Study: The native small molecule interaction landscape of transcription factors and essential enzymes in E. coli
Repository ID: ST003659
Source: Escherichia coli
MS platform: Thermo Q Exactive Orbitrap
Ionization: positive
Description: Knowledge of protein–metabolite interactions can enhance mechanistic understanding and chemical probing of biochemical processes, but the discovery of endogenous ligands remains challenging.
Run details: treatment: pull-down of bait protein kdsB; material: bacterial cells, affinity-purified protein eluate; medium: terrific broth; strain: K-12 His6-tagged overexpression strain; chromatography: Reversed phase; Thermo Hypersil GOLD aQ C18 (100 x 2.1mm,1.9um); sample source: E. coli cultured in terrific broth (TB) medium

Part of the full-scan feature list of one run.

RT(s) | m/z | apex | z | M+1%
64 | 420.019 | 2.3e5 | - | -
64 | 855.924 | 2.2e5 | - | -
64 | 345.151 | 2.1e5 | - | -
64 | 699.795 | 2.1e5 | - | -
64 | 1001.905 | 2.1e5 | - | -
64 | 677.813 | 2.0e5 | - | -
64 | 347.167 | 1.9e5 | - | -
64 | 307.114 | 1.8e5 | - | -
64 | 727.979 | 1.7e5 | - | -
64 | 889.744 | 1.6e5 | - | -
64 | 1228.591 | 1.5e5 | - | -
64 | 972.719 | 1.4e5 | - | -
64 | 382.889 | 1.3e5 | - | -
64 | 859.869 | 1.3e5 | - | -
64 | 382.903 | 1.0e5 | - | -
64 | 117.987 | 1.0e5 | - | -
64 | 818.749 | 9.8e4 | - | -
64 | 1250.591 | 9.0e4 | - | -
65 | 581.997 | 5.3e5 | - | -
65 | 870.699 | 3.1e5 | - | -
65 | 620.796 | 2.9e5 | - | -
65 | 422.884 | 2.7e5 | - | -
65 | 181.131 | 2.3e5 | - | -
65 | 1118.701 | 2.2e5 | - | -
65 | 917.925 | 1.8e5 | - | -
65 | 499.018 | 1.5e5 | - | -
65 | 560.015 | 1.4e5 | - | -
65 | 765.740 | 1.3e5 | - | -
65 | 1253.852 | 1.3e5 | - | -
65 | 1294.556 | 1.2e5 | - | -
65 | 528.849 | 1.0e5 | - | -
65 | 473.198 | 9.9e4 | - | -
65 | 784.778 | 9.4e4 | - | -
65 | 334.865 | 9.3e4 | - | -
66 | 464.882 | 3.6e6 | 1 | 6
66 | 592.828 | 2.5e6 | 1 | 8
66 | 658.773 | 2.2e6 | 1 | 9
66 | 716.828 | 2.0e6 | 1 | 12
66 | 302.904 | 1.9e6 | - | -
66 | 354.894 | 1.7e6 | - | -
66 | 358.892 | 1.5e6 | - | -
66 | 884.792 | 1.1e6 | 1 | 17
66 | 236.933 | 9.0e5 | - | -
66 | 1136.739 | 8.8e5 | 1 | 16
66 | 954.683 | 7.7e5 | - | -
66 | 990.756 | 6.8e5 | - | -
66 | 448.862 | 6.6e5 | - | -
66 | 742.755 | 6.6e5 | - | -
66 | 442.900 | 6.4e5 | - | -
66 | 1242.704 | 5.0e5 | - | -
66 | 976.664 | 4.1e5 | - | -
66 | 386.887 | 3.9e5 | - | -
66 | 1034.719 | 3.4e5 | - | -
66 | 1114.756 | 3.0e5 | - | -
66 | 862.810 | 2.7e5 | - | -
66 | 1122.621 | 2.6e5 | - | -
66 | 445.872 | 2.5e5 | - | -
66 | 437.018 | 2.4e5 | - | -
66 | 1188.592 | 2.3e5 | - | -
66 | 731.924 | 2.3e5 | - | -
66 | 1082.628 | 2.1e5 | - | -
66 | 1388.682 | 2.0e5 | - | -
66 | 576.833 | 1.9e5 | - | -
66 | 1169.870 | 1.8e5 | - | -
66 | 899.889 | 1.6e5 | - | -
66 | 660.815 | 1.5e5 | - | -
66 | 458.999 | 1.3e5 | - | -
66 | 396.848 | 1.3e5 | - | -
66 | 631.948 | 1.2e5 | - | -
66 | 877.907 | 9.3e4 | - | -
66 | 224.086 | 8.9e4 | - | -
67 | 128.953 | 1.7e8 | 1 | 1
67 | 234.917 | 6.3e7 | 1 | 2
67 | 274.910 | 5.8e7 | 1 | 3
67 | 340.881 | 2.9e7 | 1 | 4
67 | 168.946 | 2.8e7 | - | -
67 | 380.874 | 1.8e7 | 1 | 4
67 | 446.845 | 1.2e7 | 1 | 5
67 | 318.899 | 1.1e7 | 1 | 4
67 | 402.881 | 8.3e6 | 1 | 6
67 | 486.838 | 7.0e6 | 1 | 6
67 | 424.863 | 6.7e6 | 1 | 5
67 | 296.917 | 5.8e6 | 1 | 4
67 | 552.809 | 5.7e6 | 1 | 6
67 | 208.938 | 5.3e6 | - | -
67 | 486.864 | 4.9e6 | 1 | 6
67 | 124.109 | 4.9e6 | 1 | 8
67 | 314.902 | 4.2e6 | - | -
67 | 570.846 | 3.8e6 | 1 | 8
67 | 252.928 | 3.4e6 | 1 | 4
67 | 380.899 | 3.3e6 | 1 | 4
67 | 526.882 | 3.3e6 | 1 | 8
67 | 186.110 | 3.2e6 | 1 | 9
67 | 508.846 | 3.2e6 | 1 | 9
67 | 548.864 | 2.9e6 | 1 | 8
67 | 632.846 | 2.7e6 | - | -
67 | 530.827 | 2.7e6 | 1 | 8
67 | 654.828 | 2.5e6 | 1 | 13
67 | 592.802 | 2.4e6 | 1 | 8
67 | 636.791 | 2.4e6 | 1 | 7
67 | 614.810 | 2.3e6 | 1 | 9
67 | 698.792 | 2.0e6 | - | -
67 | 676.810 | 2.0e6 | - | -
67 | 800.810 | 1.3e6 | 1 | 14
67 | 720.773 | 1.3e6 | - | -
67 | 738.810 | 1.3e6 | 1 | 11
67 | 212.935 | 1.3e6 | - | -
67 | 342.897 | 1.2e6 | - | -
67 | 408.868 | 1.2e6 | - | -
67 | 610.864 | 1.1e6 | 1 | 12
67 | 782.774 | 1.1e6 | - | -
67 | 694.846 | 1.0e6 | - | -
67 | 906.774 | 1.0e6 | 1 | 16
67 | 698.765 | 9.6e5 | - | -
67 | 822.792 | 9.3e5 | - | -
67 | 804.757 | 9.1e5 | - | -
67 | 358.917 | 8.9e5 | - | -
67 | 968.775 | 8.6e5 | 1 | 17
67 | 1052.757 | 8.3e5 | 1 | 20
67 | 778.829 | 7.2e5 | - | -
67 | 826.737 | 7.0e5 | 1 | 12
67 | 1074.739 | 7.0e5 | - | -
67 | 928.756 | 5.4e5 | - | -
67 | 1158.721 | 5.4e5 | - | -
67 | 514.833 | 4.6e5 | - | -
67 | 950.738 | 3.9e5 | - | -
67 | 316.920 | 3.8e5 | - | -
67 | 910.720 | 3.5e5 | - | -
67 | 554.825 | 3.4e5 | - | -
67 | 1326.685 | 3.3e5 | - | -
67 | 398.884 | 3.2e5 | - | -
67 | 844.773 | 3.1e5 | - | -
67 | 356.912 | 2.9e5 | - | -
67 | 250.948 | 2.8e5 | - | -
67 | 1100.665 | 2.8e5 | - | -
67 | 946.793 | 2.7e5 | - | -
67 | 170.950 | 2.7e5 | - | -
67 | 1264.684 | 2.6e5 | - | -
67 | 1056.701 | 2.3e5 | - | -
67 | 193.952 | 2.2e5 | - | -
67 | 492.851 | 2.1e5 | - | -
67 | 848.720 | 2.1e5 | - | -
67 | 470.869 | 1.9e5 | - | -
67 | 1140.683 | 1.9e5 | - | -
67 | 638.833 | 1.8e5 | - | -
67 | 1410.665 | 1.8e5 | - | -
67 | 1432.645 | 1.7e5 | - | -
67 | 462.876 | 1.6e5 | - | -
67 | 554.850 | 1.6e5 | - | -
67 | 196.940 | 1.5e5 | - | -
67 | 532.869 | 1.5e5 | - | -
67 | 448.886 | 1.4e5 | - | -
67 | 398.038 | 1.4e5 | - | -
67 | 1202.681 | 1.2e5 | - | -
67 | 510.887 | 1.2e5 | - | -
67 | 700.833 | 9.5e4 | - | -
67 | 1494.644 | 9.2e4 | - | -
69 | 420.866 | 2.0e6 | - | -
69 | 764.737 | 1.2e6 | - | -
69 | 1220.720 | 6.0e5 | - | -
69 | 932.702 | 4.7e5 | - | -
69 | 1012.738 | 4.0e5 | - | -
69 | 1304.703 | 3.6e5 | - | -
69 | 866.726 | 3.5e5 | - | -
69 | 1096.721 | 3.3e5 | - | -
69 | 1016.657 | 3.2e5 | - | -
69 | 634.850 | 2.1e5 | - | -
69 | 250.891 | 1.9e5 | - | -
69 | 290.883 | 1.9e5 | - | -
69 | 1286.664 | 1.6e5 | - | -
69 | 1078.682 | 1.6e5 | - | -
69 | 837.888 | 1.5e5 | - | -
69 | 392.050 | 1.4e5 | - | -
69 | 155.154 | 1.4e5 | - | -
69 | 1023.887 | 1.3e5 | - | -
69 | 356.855 | 1.2e5 | - | -
69 | 316.906 | 1.1e5 | - | -
69 | 1184.647 | 1.1e5 | - | -
69 | 210.942 | 1.0e5 | - | -
69 | 784.815 | 9.2e4 | - | -
70 | 150.127 | 1.3e6 | - | -
70 | 116.143 | 1.1e6 | 1 | 11
70 | 1030.774 | 4.9e5 | - | -
70 | 1144.628 | 1.5e5 | - | -
70 | 775.887 | 1.5e5 | - | -
70 | 1038.664 | 1.5e5 | - | -
70 | 606.020 | 1.1e5 | - | -
70 | 162.127 | 1.0e5 | - | -
71 | 633.849 | 2.3e5 | - | -
71 | 190.953 | 1.5e5 | - | -
71 | 943.851 | 9.6e4 | - | -
71 | 594.806 | 8.1e4 | - | -
72 | 241.231 | 1.3e5 | - | -
72 | 695.849 | 1.1e5 | - | -
73 | 290.852 | 2.3e5 | - | -
74 | 183.185 | 4.5e5 | - | -
74 | 184.888 | 3.0e5 | - | -
74 | 199.216 | 2.1e5 | - | -
74 | 170.177 | 1.3e5 | - | -
74 | 396.816 | 1.0e5 | - | -
74 | 186.221 | 9.3e4 | - | -
76 | 255.219 | 9.5e4 | - | -
77 | 224.881 | 2.6e5 | - | -
80 | 436.809 | 7.3e4 | - | -
83 | 162.906 | 9.2e4 | - | -
84 | 146.153 | 6.9e4 | - | -
88 | 403.176 | 2.0e5 | - | -
88 | 235.332 | 1.6e5 | - | -
88 | 122.096 | 8.8e4 | - | -
88 | 322.037 | 7.5e4 | - | -
88 | 341.996 | 7.1e4 | - | -
89 | 118.158 | 1.1e5 | - | -
89 | 1391.375 | 8.9e4 | - | -
89 | 108.081 | 6.6e4 | - | -
90 | 297.212 | 3.9e5 | - | -
90 | 118.088 | 2.9e5 | - | -
90 | 363.183 | 1.1e5 | - | -
91 | 257.219 | 9.6e5 | 1 | 18
93 | 118.157 | 3.0e5 | - | -
93 | 525.984 | 6.6e4 | - | -
95 | 235.143 | 1.1e5 | - | -
100 | 353.207 | 6.6e4 | - | -
107 | 265.129 | 7.8e4 | - | -
108 | 203.243 | 1.3e5 | - | -
109 | 265.362 | 1.5e5 | - | -
114 | 118.089 | 2.2e5 | - | -
116 | 265.134 | 1.4e5 | - | -
119 | 265.365 | 1.2e5 | - | -
119 | 155.920 | 9.4e4 | - | -
122 | 220.894 | 6.6e4 | - | -
123 | 250.890 | 1.3e5 | - | -
127 | 144.927 | 4.5e5 | - | -
127 | 290.883 | 1.2e5 | - | -
127 | 154.922 | 7.6e4 | - | -
128 | 118.157 | 1.6e5 | - | -
130 | 493.407 | 8.5e4 | - | -
132 | 184.919 | 1.1e5 | - | -
132 | 204.251 | 7.0e4 | - | -
134 | 492.403 | 2.1e5 | - | -
135 | 117.147 | 7.9e4 | - | -
140 | 216.050 | 8.4e4 | - | -
145 | 156.078 | 1.0e5 | - | -
146 | 126.127 | 1.0e5 | - | -
148 | 164.127 | 2.3e5 | - | -
149 | 203.242 | 9.5e4 | - | -
155 | 709.151 | 1.3e5 | - | -
155 | 265.137 | 1.0e5 | - | -
155 | 120.138 | 9.0e4 | - | -
158 | 265.130 | 1.2e5 | - | -
158 | 115.964 | 9.9e4 | - | -
158 | 279.084 | 9.1e4 | - | -
159 | 302.100 | 3.6e5 | - | -
159 | 177.055 | 3.0e5 | - | -
159 | 304.096 | 1.6e5 | - | -
159 | 217.048 | 1.3e5 | - | -
159 | 199.073 | 1.1e5 | - | -
160 | 218.082 | 3.2e5 | - | -
160 | 203.243 | 1.1e5 | - | -
162 | 235.140 | 6.8e4 | - | -
166 | 321.167 | 3.8e5 | - | -
166 | 323.163 | 1.6e5 | - | -
166 | 265.132 | 1.5e5 | - | -
168 | 116.962 | 1.2e5 | - | -
168 | 364.189 | 8.0e4 | - | -
169 | 709.185 | 7.0e4 | - | -
171 | 261.073 | 8.6e4 | - | -
172 | 362.194 | 1.6e5 | - | -
175 | 192.052 | 8.5e4 | - | -
176 | 118.088 | 2.2e5 | - | -
176 | 265.133 | 1.5e5 | - | -
178 | 293.173 | 1.2e5 | - | -
180 | 265.360 | 1.4e5 | - | -
182 | 235.141 | 1.3e5 | - | -
182 | 238.245 | 7.7e4 | - | -
185 | 118.156 | 1.9e5 | - | -
185 | 258.216 | 1.4e5 | - | -
185 | 156.990 | 1.4e5 | - | -
193 | 329.246 | 7.0e4 | - | -
195 | 118.157 | 2.0e5 | - | -
195 | 157.988 | 1.6e5 | - | -
200 | 118.087 | 1.4e5 | - | -
203 | 265.137 | 1.0e5 | - | -
205 | 118.088 | 2.0e5 | - | -
210 | 372.285 | 7.1e4 | - | -
212 | 118.156 | 1.6e5 | - | -
213 | 183.185 | 1.6e5 | - | -
216 | 150.127 | 3.0e5 | - | -
216 | 118.157 | 2.2e5 | - | -
216 | 118.089 | 1.4e5 | - | -
216 | 235.334 | 1.2e5 | - | -
219 | 469.148 | 1.2e5 | - | -
227 | 118.088 | 2.5e5 | - | -
227 | 265.133 | 1.5e5 | - | -
228 | 118.155 | 1.5e5 | - | -
228 | 186.221 | 7.0e4 | - | -
232 | 235.142 | 1.2e5 | - | -
234 | 170.177 | 1.9e5 | - | -
240 | 203.247 | 3.5e5 | - | -
240 | 203.242 | 9.4e4 | - | -
240 | 317.219 | 6.7e4 | - | -
241 | 265.365 | 1.3e5 | - | -
244 | 235.335 | 1.1e5 | - | -
245 | 199.216 | 4.7e5 | 1 | 18
249 | 118.156 | 2.5e5 | - | -
250 | 292.180 | 6.7e4 | - | -
254 | 235.331 | 1.2e5 | - | -
262 | 295.237 | 6.9e4 | - | -
264 | 118.156 | 2.3e5 | - | -
265 | 389.282 | 1.1e5 | - | -
265 | 265.137 | 9.8e4 | - | -
265 | 235.144 | 7.1e4 | - | -
273 | 480.298 | 1.3e5 | - | -
280 | 178.158 | 1.8e5 | - | -
281 | 203.248 | 3.2e5 | - | -
281 | 164.143 | 1.2e5 | - | -
281 | 204.251 | 9.6e4 | - | -
283 | 369.314 | 1.9e5 | - | -
283 | 235.142 | 1.3e5 | - | -
285 | 118.088 | 2.6e5 | - | -
286 | 265.134 | 1.6e5 | - | -
287 | 363.183 | 2.6e5 | - | -
287 | 137.115 | 6.6e4 | - | -
288 | 118.157 | 2.6e5 | - | -
291 | 403.176 | 2.8e5 | - | -
299 | 297.212 | 6.8e5 | 1 | 15
301 | 342.197 | 7.1e4 | - | -
303 | 268.256 | 2.2e5 | - | -
306 | 536.234 | 7.8e4 | - | -
306 | 208.938 | 6.9e4 | - | -
311 | 377.178 | 9.7e4 | - | -
313 | 317.218 | 9.1e4 | - | -
315 | 300.264 | 1.1e5 | - | -
317 | 118.155 | 1.6e5 | - | -
317 | 235.331 | 1.3e5 | - | -
318 | 118.088 | 2.4e5 | - | -
318 | 183.149 | 1.1e5 | - | -
318 | 355.196 | 7.3e4 | - | -
318 | 324.169 | 6.7e4 | - | -
319 | 265.130 | 1.2e5 | - | -
320 | 235.139 | 1.4e5 | - | -
322 | 204.251 | 7.4e4 | - | -
325 | 118.156 | 2.6e5 | - | -
325 | 265.363 | 1.4e5 | - | -
325 | 366.149 | 8.0e4 | - | -
328 | 317.210 | 7.3e4 | - | -
329 | 118.157 | 2.3e5 | - | -
329 | 118.149 | 7.1e4 | - | -
331 | 397.137 | 1.1e5 | - | -
331 | 369.150 | 7.7e4 | - | -
332 | 383.329 | 1.7e5 | - | -
333 | 118.088 | 2.9e5 | - | -
333 | 235.142 | 1.5e5 | - | -
333 | 365.147 | 1.4e5 | - | -
333 | 118.093 | 6.9e4 | - | -
336 | 265.360 | 1.0e5 | - | -
339 | 116.143 | 6.2e6 | 1 | 8
339 | 203.242 | 1.1e5 | - | -
341 | 279.264 | 1.8e5 | - | -
341 | 514.252 | 6.9e4 | - | -
345 | 124.109 | 2.0e5 | - | -
345 | 480.298 | 1.2e5 | - | -
348 | 246.068 | 1.9e5 | - | -
348 | 168.945 | 6.7e4 | - | -
348 | 364.187 | 6.6e4 | - | -
350 | 180.096 | 3.3e5 | - | -
351 | 178.158 | 2.9e5 | - | -
351 | 286.061 | 1.5e5 | - | -
351 | 146.153 | 1.3e5 | - | -
351 | 235.145 | 7.5e4 | - | -
352 | 297.212 | 6.4e5 | - | -
352 | 128.953 | 5.6e5 | - | -
352 | 403.176 | 2.1e5 | - | -
352 | 469.147 | 7.7e4 | - | -
352 | 218.189 | 7.7e4 | - | -
353 | 363.183 | 2.6e5 | - | -
353 | 536.234 | 1.2e5 | - | -
355 | 118.087 | 1.8e5 | - | -
357 | 186.110 | 1.9e5 | - | -
359 | 118.089 | 3.0e5 | - | -
359 | 377.178 | 9.5e4 | - | -
360 | 141.107 | 1.8e5 | - | -
360 | 265.131 | 1.3e5 | - | -
362 | 118.157 | 3.5e5 | - | -
362 | 298.215 | 1.0e5 | - | -
362 | 181.131 | 6.7e4 | - | -
364 | 235.331 | 1.3e5 | - | -
364 | 120.138 | 8.9e4 | - | -
365 | 118.156 | 3.3e5 | - | -
366 | 342.197 | 7.7e4 | - | -
367 | 203.243 | 1.1e5 | - | -
369 | 118.087 | 2.7e5 | - | -
371 | 164.127 | 1.9e5 | - | -
371 | 265.362 | 1.6e5 | - | -
371 | 386.373 | 1.1e5 | - | -
375 | 397.344 | 1.6e5 | - | -
376 | 118.157 | 3.9e5 | - | -
380 | 235.139 | 1.8e5 | - | -
383 | 118.087 | 2.9e5 | - | -
385 | 203.243 | 1.3e5 | - | -
386 | 120.138 | 6.9e4 | - | -
